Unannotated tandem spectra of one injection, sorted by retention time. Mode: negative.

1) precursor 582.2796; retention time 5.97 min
above 40% of base peak: [157.0615, 538.2126]
10-40%: [201.0881, 452.3324]
below 10%: [73.0283, 79.9547, 94.9816, 132.0291, 140.0100, 142.0527, 219.0819, 258.1426, 335.9959, 564.2463]

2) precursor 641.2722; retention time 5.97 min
above 40% of base peak: [540.1901]
10-40%: [257.1523, 278.1129, 477.0621, 480.1734, 522.1666, 538.2061, 578.3874, 582.2399, 582.3721, 623.2104]
below 10%: [61.9920, 246.1955, 255.0698]

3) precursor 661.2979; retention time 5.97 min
above 40% of base peak: [119.0373, 209.0103, 278.1222, 598.3929, 617.2957]
10-40%: [61.9887, 89.0245, 101.0243, 145.0480, 161.0510, 202.0598, 217.0420, 220.0856, 221.0686]

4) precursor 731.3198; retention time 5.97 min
above 40% of base peak: [61.9865, 278.1222]
10-40%: [85.0263, 126.9045, 147.0435, 194.0368, 205.0532, 207.0543, 245.0260, 245.1690, 279.1168, 661.2124, 668.2377, 671.3146]

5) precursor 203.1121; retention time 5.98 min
above 40% of base peak: [59.0126]
10-40%: [99.0440, 143.1117]
below 10%: [79.9586, 85.0148, 97.0652, 100.0409, 115.0724, 119.0375, 139.0904, 145.0989, 158.0760]

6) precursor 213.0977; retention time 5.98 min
above 40% of base peak: [41.9978, 58.0300, 59.0126, 61.0179, 61.9877, 78.9565, 79.9561, 81.0341, 82.0696, 83.0528, 96.9614, 98.0660, 107.0526, 140.0317]

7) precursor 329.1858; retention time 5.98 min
above 40% of base peak: [59.0158, 78.9589, 83.0503, 130.0842, 141.0146, 257.1413]
10-40%: [61.9866, 71.0081, 96.0461, 99.0090, 111.0070, 116.0770, 127.0313, 137.0643]

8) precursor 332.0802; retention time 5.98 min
above 40% of base peak: [124.0054]
10-40%: [182.0123]
below 10%: [79.9611, 129.1035, 136.0068, 138.0185, 314.0539]

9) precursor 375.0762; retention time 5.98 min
above 40% of base peak: [59.0115, 61.9877, 332.0666]
10-40%: [74.0225, 91.0179, 96.0062, 104.0353, 118.9961, 124.0085, 145.0481, 156.9983, 217.0049, 225.0082, 313.1207]

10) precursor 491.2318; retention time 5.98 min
above 40% of base peak: [150.0443, 359.1294, 403.1560, 409.1288, 447.1800]
10-40%: [59.0137, 61.9921, 89.9739, 103.0015, 119.0283, 124.0007, 330.9894, 385.1451, 444.1332]

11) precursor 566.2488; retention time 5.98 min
above 40% of base peak: [145.0583, 182.0293, 356.1635, 433.1844, 453.2031, 522.2218]
10-40%: [61.9921, 170.0495, 171.0754, 195.0425, 259.0943, 394.0572, 506.0321, 548.2061]

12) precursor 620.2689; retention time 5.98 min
above 40% of base peak: [278.1178, 566.3018]
10-40%: [61.9888, 68.0090, 85.0342, 89.0273, 98.0090, 99.0048, 113.0268, 161.0494, 194.0115, 231.0988, 538.0861, 560.1918]

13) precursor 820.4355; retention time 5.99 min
above 40% of base peak: [126.8968, 141.0096, 155.0481, 181.0447, 182.0634, 186.0749, 193.0282, 216.0620, 227.0025, 253.0474, 256.0968, 274.0921, 275.1075, 278.1202]

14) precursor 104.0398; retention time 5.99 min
above 40% of base peak: [42.0352, 74.0248]

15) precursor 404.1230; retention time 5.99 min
above 40% of base peak: [61.9876]
below 10%: [257.1502]

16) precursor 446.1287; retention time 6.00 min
above 40% of base peak: [61.9876, 104.0338, 243.0284]
10-40%: [78.9626, 96.9683, 113.0238, 134.0520, 143.0376, 161.0421, 213.0934, 345.0514, 356.2110]
below 10%: [72.0039, 74.0285]

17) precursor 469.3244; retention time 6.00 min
above 40% of base peak: [111.0218, 210.9980]
10-40%: [446.1046]
below 10%: [116.0754, 124.0069, 141.0195, 145.0616, 175.0314, 221.0353, 225.0081, 243.0328, 305.0147, 409.2423, 425.1811]

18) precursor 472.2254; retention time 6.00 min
above 40% of base peak: [127.0424, 145.0514, 278.1224]
10-40%: [101.0272, 109.0289, 116.9264, 469.3222]
below 10%: [61.9899, 71.0152, 85.0277, 99.0453, 241.0869, 358.2216, 370.1852]

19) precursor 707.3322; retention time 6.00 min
above 40% of base peak: [393.1509]
10-40%: [99.0439, 142.0460, 144.0630, 145.0447, 146.1621, 170.0365, 188.1007, 278.1130, 454.2475, 472.2677, 587.1913, 663.2307, 689.3302]

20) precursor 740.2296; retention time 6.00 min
above 40% of base peak: [44.0150, 61.9865, 286.0622, 287.0589, 326.1087, 354.1188, 354.9523, 357.0603, 376.8664, 516.1696, 620.0434, 707.3148, 736.5232, 737.8816]

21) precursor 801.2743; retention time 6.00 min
above 40% of base peak: [740.1890]
10-40%: [740.5064]
below 10%: [79.9585, 145.0447, 193.0340, 196.0780, 228.0559, 234.9686, 271.1799, 273.0809, 283.9436, 352.1778, 437.1623, 757.2657]

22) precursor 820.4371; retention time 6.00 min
above 40% of base peak: [141.0095, 142.0427, 145.0633, 155.0533, 161.0368, 169.0557, 182.0614, 198.9774, 274.0920, 275.1073, 502.2171, 760.3123, 801.2093, 817.8222]

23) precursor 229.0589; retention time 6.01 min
above 40% of base peak: [42.0015, 59.0179, 59.9805, 75.0062, 98.0215, 100.0338, 102.0566, 122.0181, 122.9699, 139.0473, 149.0526, 150.1923, 167.0482, 185.1615]

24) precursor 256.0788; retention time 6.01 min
above 40% of base peak: [61.9876]

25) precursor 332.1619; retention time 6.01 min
above 40% of base peak: [61.9888, 118.0520, 124.0084]
10-40%: [45.9956, 106.9741, 125.0717, 158.0282, 166.0127, 171.0018, 182.0141, 226.1119, 252.1494, 253.0808, 270.1742]

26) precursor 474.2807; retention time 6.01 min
above 40% of base peak: [61.9832, 71.0140, 87.0048, 126.0559, 128.0311, 132.0291, 227.1019, 228.0962, 229.0778, 278.1224, 332.0664, 354.0712, 391.9453, 395.1373]

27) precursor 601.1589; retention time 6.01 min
above 40% of base peak: [43.9945, 66.0096, 84.0470, 104.0352, 111.0307, 117.0176, 157.0651, 259.1145, 320.0264, 343.0313, 437.0331, 455.0536, 456.9952, 557.2252]

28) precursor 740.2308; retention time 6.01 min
above 40% of base peak: [61.9910, 124.0069, 134.0439, 185.1309, 194.0075, 205.0714, 271.0712, 286.0836, 287.0542, 576.1086, 601.0983, 660.2844, 722.1699, 722.2946]

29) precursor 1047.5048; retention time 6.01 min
above 40% of base peak: [274.1013, 502.2045, 740.1699, 759.3206]
10-40%: [142.0527, 193.0300, 256.0966, 280.0992, 369.0909, 440.2146, 484.1914, 491.0276, 740.2885, 740.4949]

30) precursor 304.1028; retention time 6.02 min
above 40% of base peak: [61.9887]

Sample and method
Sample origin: Haliotis discus hannai
Mass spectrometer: ABI Sciex 5600 TripleTOF
Run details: treatment: 31 °C acute heat for 3 hours; method: negative ion mode, HILIC; material: hepatopancreas; acclimation: 30 °C for 62 days; chromatography: HILIC; Acquity UPLC BEH Amide (100 x 2.1mm, 1.7µm); heat exposure: group H exposure to 31°C for 3hours
Data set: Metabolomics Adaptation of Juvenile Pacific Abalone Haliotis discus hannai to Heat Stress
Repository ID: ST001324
